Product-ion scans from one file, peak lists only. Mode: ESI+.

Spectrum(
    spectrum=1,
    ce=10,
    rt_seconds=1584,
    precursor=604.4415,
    ions={604.4425: 999, 587.4151: 87, 133.0855: 27, 177.1115: 20, 89.0594: 16, 447.2627: 16, 178.2276: 6, 598.7371: 5}
)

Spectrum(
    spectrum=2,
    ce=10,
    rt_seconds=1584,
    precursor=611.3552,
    ions={611.3552: 999, 485.3464: 21}
)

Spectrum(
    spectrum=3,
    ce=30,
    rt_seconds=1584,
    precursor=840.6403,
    ions={227.1991: 999, 184.0718: 118, 228.2023: 54}
)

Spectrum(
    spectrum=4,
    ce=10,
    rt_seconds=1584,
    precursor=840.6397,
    ions={840.6405: 999, 227.1987: 63, 184.0714: 56, 185.0749: 6}
)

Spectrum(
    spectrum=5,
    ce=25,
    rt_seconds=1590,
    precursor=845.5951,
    ions={845.5956: 999, 184.0713: 193, 86.0942: 28, 283.2615: 27, 146.9796: 14, 228.2019: 13, 264.2661: 12, 227.1987: 11, 185.0747: 11, 89.0574: 9, 87.0418: 8, 478.3277: 8}
)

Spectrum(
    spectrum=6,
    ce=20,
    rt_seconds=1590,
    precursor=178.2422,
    ions={137.0822: 999, 95.0605: 138, 136.0869: 125, 161.0821: 66, 110.0713: 64, 127.9798: 62, 114.9715: 55, 155.9747: 53, 137.9642: 51, 138.1025: 48}
)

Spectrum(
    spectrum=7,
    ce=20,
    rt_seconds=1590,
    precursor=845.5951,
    ions={845.5965: 999, 184.0716: 275, 86.0945: 38, 283.2616: 36, 228.2023: 24, 227.1990: 20, 478.3281: 20, 133.0839: 13, 185.0749: 13, 229.2050: 12, 87.0421: 12}
)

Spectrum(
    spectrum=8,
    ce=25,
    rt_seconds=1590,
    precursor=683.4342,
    ions={683.4340: 999, 264.2686: 281, 184.0733: 152, 265.2720: 57, 359.0283: 51, 146.9817: 49, 355.0699: 38, 429.0885: 32, 86.0965: 19, 282.2792: 19, 252.2685: 19, 236.2372: 17, 239.0949: 13, 341.0177: 13, 221.0844: 12}
)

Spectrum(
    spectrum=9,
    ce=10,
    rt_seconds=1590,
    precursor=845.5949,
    ions={845.5968: 999, 184.0699: 14}
)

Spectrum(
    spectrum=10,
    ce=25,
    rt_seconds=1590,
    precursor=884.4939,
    ions={285.9985: 999, 526.3290: 867, 478.3290: 823, 86.0966: 539, 227.2006: 489, 184.0733: 448, 260.0192: 302, 242.0086: 297, 304.0090: 185, 527.3328: 179, 89.0599: 120, 479.3319: 111, 327.0251: 101, 283.0189: 86, 133.0860: 83, 419.2557: 76, 534.2497: 76, 270.0152: 63, 523.1748: 61, 104.1070: 60, 283.0353: 57, 352.0454: 55, 552.2594: 50, 657.4387: 49, 496.2325: 48, 283.9984: 47, 181.0260: 47, 582.2496: 42}
)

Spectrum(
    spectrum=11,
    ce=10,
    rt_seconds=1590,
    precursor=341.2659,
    ions={341.2661: 999, 301.0752: 40, 87.0438: 7, 133.0857: 7, 89.0594: 6, 165.0908: 5}
)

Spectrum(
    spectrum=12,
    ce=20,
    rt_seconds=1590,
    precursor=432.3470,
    ions={166.0498: 999, 432.3472: 253, 167.0531: 49}
)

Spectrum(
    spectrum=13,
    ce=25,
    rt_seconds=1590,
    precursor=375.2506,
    ions={335.1796: 999, 335.1540: 901, 348.8461: 875, 348.8739: 875, 249.1180: 362, 249.1014: 323, 334.1832: 301}
)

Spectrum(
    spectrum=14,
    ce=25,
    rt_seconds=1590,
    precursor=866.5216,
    ions={184.0711: 999, 478.3276: 616, 526.3278: 444, 86.0940: 305, 610.2803: 295, 820.5155: 227, 866.5206: 196, 599.5025: 184, 268.0237: 155, 313.2717: 135, 562.2802: 124, 286.0343: 111, 89.0573: 97, 133.0836: 80, 87.0416: 63, 761.4418: 57, 104.1045: 49, 551.2072: 47, 72.0783: 45}
)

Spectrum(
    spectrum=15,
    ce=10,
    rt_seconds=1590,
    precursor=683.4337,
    ions={683.4335: 999}
)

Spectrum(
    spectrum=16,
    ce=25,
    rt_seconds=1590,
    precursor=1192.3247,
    ions={526.3260: 999, 801.5405: 943, 478.3258: 919, 802.0422: 744, 86.0915: 591, 673.4200: 449, 198.0845: 290, 673.9216: 287, 104.1021: 227, 184.0688: 217, 527.3294: 216, 802.5441: 215, 599.5005: 193, 479.3291: 169, 502.2917: 162, 649.4201: 148, 1192.3234: 92, 649.9218: 89, 313.2699: 71, 674.4232: 63, 502.7937: 62, 600.5036: 55, 545.2995: 50, 374.1712: 49, 820.5141: 46, 796.5829: 44}
)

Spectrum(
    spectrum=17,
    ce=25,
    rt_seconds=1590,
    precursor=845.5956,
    ions={845.5961: 999, 184.0729: 442, 86.0961: 216, 283.2630: 107, 162.9553: 103, 228.2035: 79, 146.9813: 74, 227.2000: 69, 89.0593: 59, 478.3288: 50, 229.2063: 47, 87.0437: 45, 504.3449: 43, 133.0854: 42, 479.3324: 29, 185.0763: 29, 268.0251: 26, 71.0850: 24, 505.3490: 23, 104.1064: 22, 71.0725: 21, 578.5240: 19, 286.0363: 18, 588.2966: 18}
)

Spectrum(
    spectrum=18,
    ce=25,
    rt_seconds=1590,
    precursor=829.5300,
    ions={829.5305: 999, 184.0733: 127, 311.2945: 50, 771.4879: 41, 647.5004: 38, 86.0965: 37, 146.9819: 31, 283.2635: 27, 89.0598: 24, 133.0861: 18, 104.1072: 11, 772.4891: 9, 645.4856: 8, 185.0768: 8, 87.0440: 7, 646.4872: 5}
)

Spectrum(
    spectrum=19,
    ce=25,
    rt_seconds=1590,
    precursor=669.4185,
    ions={669.4171: 999, 283.2629: 380, 89.0596: 151, 133.0858: 112, 69.0447: 106, 311.2939: 82, 58.0651: 65, 87.0438: 63, 80.9477: 39, 185.1534: 34, 59.0490: 34, 184.0731: 28, 177.1116: 28, 71.0854: 27, 265.1102: 26, 121.0644: 25, 137.0957: 25, 545.4157: 25, 57.0697: 23, 146.9814: 20, 165.0908: 18, 312.2981: 18, 284.2666: 17, 117.0907: 17, 85.1011: 17, 59.0602: 16}
)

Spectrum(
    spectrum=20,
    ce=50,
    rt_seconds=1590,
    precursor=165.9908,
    ions={98.9842: 999, 57.9348: 888, 116.9720: 570, 124.0870: 383, 86.0965: 361, 71.0730: 313, 98.9614: 271, 83.0605: 220, 120.0808: 205, 103.0543: 203, 56.0495: 159, 58.0652: 148, 74.9376: 141, 96.0445: 128, 95.0605: 126, 92.9482: 124, 124.9999: 118, 68.0495: 111, 115.9642: 109, 79.0543: 103, 139.9880: 103, 67.0543: 101, 70.0652: 98, 95.0492: 96, 80.0495: 91, 91.0542: 86, 81.0447: 83, 107.0604: 79}
)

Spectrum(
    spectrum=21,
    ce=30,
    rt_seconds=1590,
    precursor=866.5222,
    ions={184.0703: 999, 526.3276: 570, 478.3274: 554, 86.0931: 530, 610.2803: 246, 313.2713: 179, 268.0231: 167, 343.1921: 154, 820.5159: 152, 551.2070: 131, 761.4422: 126, 599.5022: 126, 286.0338: 114, 562.2805: 105, 104.1037: 77, 181.0231: 72, 419.2538: 60, 527.3313: 57, 89.0563: 56, 124.9965: 50, 479.3309: 47, 72.0773: 46, 308.0546: 46, 95.0821: 42}
)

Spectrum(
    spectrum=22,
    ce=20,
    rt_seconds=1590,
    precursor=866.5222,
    ions={184.0713: 999, 866.5208: 682, 478.3279: 458, 610.2805: 203, 526.3283: 195, 86.0943: 170, 820.5156: 138, 133.0838: 125, 268.0242: 102, 89.0575: 86, 599.5015: 86, 286.0346: 82, 87.0419: 62, 562.2805: 55, 177.1104: 43, 283.2613: 43, 479.3308: 41}
)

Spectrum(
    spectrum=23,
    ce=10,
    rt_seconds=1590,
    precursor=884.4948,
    ions={884.4950: 999, 478.3291: 43, 285.9990: 31, 526.3292: 24, 838.4897: 14}
)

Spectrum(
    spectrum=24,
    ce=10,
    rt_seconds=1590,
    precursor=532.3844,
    ions={532.3851: 999, 515.3578: 177, 133.0854: 46, 89.0592: 35, 177.1118: 30, 486.3510: 27, 516.3608: 24, 405.2380: 22, 404.2350: 22, 134.0885: 20}
)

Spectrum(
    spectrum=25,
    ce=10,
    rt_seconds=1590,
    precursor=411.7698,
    ions={411.7697: 999, 345.2100: 803, 346.2135: 138, 319.1944: 129, 337.2051: 60, 363.2206: 46}
)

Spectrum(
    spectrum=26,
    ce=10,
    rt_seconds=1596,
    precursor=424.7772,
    ions={424.7772: 999, 343.1940: 287, 407.3365: 49, 344.1975: 47, 239.1483: 42, 345.2095: 32, 384.2206: 25, 361.2046: 14}
)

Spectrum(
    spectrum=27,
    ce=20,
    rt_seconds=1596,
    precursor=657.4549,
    ions={657.4548: 999, 184.0731: 18, 227.2004: 9}
)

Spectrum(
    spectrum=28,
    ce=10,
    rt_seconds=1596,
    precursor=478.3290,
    ions={478.3290: 999, 477.3929: 10}
)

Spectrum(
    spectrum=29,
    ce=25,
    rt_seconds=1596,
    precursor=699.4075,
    ions={699.4070: 999, 184.0730: 512, 311.2943: 200, 89.0594: 147, 133.0856: 121, 312.2969: 47, 71.0851: 36, 85.1007: 28, 283.2626: 26, 177.1117: 25, 86.0960: 24}
)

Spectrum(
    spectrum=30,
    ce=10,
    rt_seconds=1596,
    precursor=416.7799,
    ions={416.7801: 999, 343.1944: 70, 344.1979: 8, 263.2369: 7, 408.7464: 6}
)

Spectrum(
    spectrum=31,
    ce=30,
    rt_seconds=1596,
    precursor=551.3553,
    ions={551.3553: 999, 184.0724: 11, 439.2030: 5}
)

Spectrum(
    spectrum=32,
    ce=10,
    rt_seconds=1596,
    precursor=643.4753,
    ions={643.4749: 999, 184.0732: 6}
)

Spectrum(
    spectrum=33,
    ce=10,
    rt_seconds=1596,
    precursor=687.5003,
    ions={687.5011: 999, 184.0735: 59, 369.3516: 54, 370.3548: 26, 339.2893: 24, 669.5352: 15, 503.3072: 13, 353.2689: 12, 319.2265: 11, 371.2798: 10, 317.2112: 9}
)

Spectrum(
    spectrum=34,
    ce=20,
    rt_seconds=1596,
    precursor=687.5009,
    ions={687.5014: 999, 184.0734: 280, 133.0861: 54, 369.3511: 36, 89.0600: 34, 177.1123: 26, 503.3060: 22, 185.0770: 22, 339.2893: 20, 403.2323: 15, 370.3550: 13}
)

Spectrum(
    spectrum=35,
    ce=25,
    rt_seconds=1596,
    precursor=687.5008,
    ions={687.5015: 999, 184.0736: 333, 133.0862: 68, 89.0601: 68, 177.1123: 27, 185.0772: 25, 369.3511: 23, 71.0859: 14, 339.2898: 13}
)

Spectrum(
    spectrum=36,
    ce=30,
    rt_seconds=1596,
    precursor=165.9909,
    ions={124.9998: 999, 86.0965: 768, 124.0869: 679, 116.9719: 671, 115.9641: 636, 98.9842: 517, 120.0808: 446, 98.9614: 288, 138.1026: 190, 83.0604: 165, 102.9563: 120, 122.0717: 112, 139.9879: 112, 137.0959: 110, 67.0542: 94, 95.0604: 94, 70.0652: 91, 84.9458: 82, 57.9348: 78, 56.0495: 70, 109.1012: 67, 107.0603: 67, 97.9535: 66, 81.0699: 66, 148.0869: 66, 123.0916: 62, 97.0760: 61, 71.0729: 60}
)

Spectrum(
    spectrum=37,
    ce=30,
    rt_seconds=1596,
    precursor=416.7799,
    ions={343.1941: 999, 86.0960: 158, 344.1975: 157, 104.1066: 143, 184.0730: 87, 83.0851: 70, 69.0694: 66, 97.1007: 60, 416.7799: 49, 384.2206: 45}
)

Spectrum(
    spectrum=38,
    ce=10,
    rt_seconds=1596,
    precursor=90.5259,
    ions={72.0808: 999, 88.0043: 63, 88.0231: 40}
)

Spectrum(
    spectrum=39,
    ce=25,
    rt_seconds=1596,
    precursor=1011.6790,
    ions={1011.6799: 999, 89.0598: 43, 87.0443: 23, 133.0860: 22, 104.1071: 21, 184.0736: 20, 86.0963: 15, 312.2978: 12, 291.2313: 11, 71.0854: 10, 146.9814: 9, 311.2946: 9, 131.0700: 8, 85.1010: 8, 313.3006: 7, 806.5661: 6, 247.2052: 5}
)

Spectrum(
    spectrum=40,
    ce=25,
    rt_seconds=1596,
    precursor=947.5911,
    ions={947.5911: 999, 227.2005: 290, 59.0493: 104, 184.0734: 98, 89.0599: 87, 133.0859: 81, 101.0599: 76, 117.0910: 67, 87.0441: 63, 69.0446: 58, 327.2269: 57, 86.0963: 52, 291.2320: 48, 104.1069: 44, 71.0855: 41, 311.2948: 38, 146.9814: 35, 73.0284: 25, 85.1010: 25, 312.2990: 24, 305.9804: 24, 115.0750: 19, 597.4846: 19, 57.0698: 18, 744.4962: 18, 588.3864: 18, 152.9559: 17, 247.2054: 17}
)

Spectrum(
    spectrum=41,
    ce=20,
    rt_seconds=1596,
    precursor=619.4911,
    ions={619.4828: 999, 339.2506: 236, 184.0734: 90, 89.0598: 31, 133.0860: 30, 337.2351: 27, 340.2541: 24, 264.2689: 23, 177.1122: 11, 338.2389: 11}
)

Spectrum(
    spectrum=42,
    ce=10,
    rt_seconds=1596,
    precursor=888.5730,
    ions={888.5693: 999, 184.0734: 156, 104.1071: 92, 86.0961: 38, 829.5004: 30, 628.5372: 6}
)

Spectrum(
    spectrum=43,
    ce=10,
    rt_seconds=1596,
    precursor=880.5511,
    ions={184.0733: 999, 735.4678: 80, 222.0889: 75, 341.1233: 49}
)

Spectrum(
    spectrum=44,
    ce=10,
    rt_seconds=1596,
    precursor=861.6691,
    ions={184.0730: 999, 861.6767: 121}
)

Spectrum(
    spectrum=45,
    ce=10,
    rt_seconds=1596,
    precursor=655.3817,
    ions={655.3817: 999, 184.0734: 48, 339.2896: 9, 529.3718: 8, 591.4963: 6, 637.4837: 6}
)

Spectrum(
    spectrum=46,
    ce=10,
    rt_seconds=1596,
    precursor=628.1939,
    ions={341.3048: 999, 371.1012: 863, 223.0637: 249, 342.3086: 167, 445.1195: 156, 372.1020: 143, 203.1795: 128, 269.2264: 98, 355.0693: 96, 297.0818: 63, 184.0733: 45}
)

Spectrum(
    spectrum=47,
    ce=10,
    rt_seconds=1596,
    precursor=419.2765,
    ions={419.2770: 999, 399.7694: 34, 339.2204: 5}
)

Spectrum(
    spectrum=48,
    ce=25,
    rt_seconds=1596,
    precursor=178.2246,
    ions={137.0821: 999, 95.0604: 320, 145.9903: 137, 127.9798: 135, 155.9747: 129, 119.0854: 77, 132.9586: 74, 114.9714: 65, 97.0396: 57, 136.0748: 53, 68.0495: 52, 120.0555: 52, 109.9691: 46, 96.0555: 41}
)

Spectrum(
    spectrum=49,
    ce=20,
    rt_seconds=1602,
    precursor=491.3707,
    ions={491.3707: 999, 121.0647: 16, 262.2528: 14, 165.0908: 14, 133.0858: 12, 252.2686: 12, 184.0730: 10, 89.0598: 8, 474.4668: 8}
)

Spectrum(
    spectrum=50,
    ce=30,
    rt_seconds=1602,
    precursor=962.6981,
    ions={311.2921: 999, 89.0568: 227, 133.0831: 111, 312.2955: 81}
)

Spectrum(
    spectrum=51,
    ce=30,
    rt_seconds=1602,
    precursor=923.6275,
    ions={923.6272: 999, 89.0574: 94, 184.0712: 45, 133.0837: 43, 324.9996: 37, 86.0941: 34, 87.0417: 28, 312.2961: 23, 281.0100: 23, 315.0152: 19, 313.2993: 16, 311.2928: 16, 104.1045: 13, 146.9796: 12, 297.0044: 10, 71.0830: 10, 280.0019: 10, 177.1100: 8, 90.0609: 6, 57.0675: 6}
)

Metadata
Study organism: Homo sapiens
Title: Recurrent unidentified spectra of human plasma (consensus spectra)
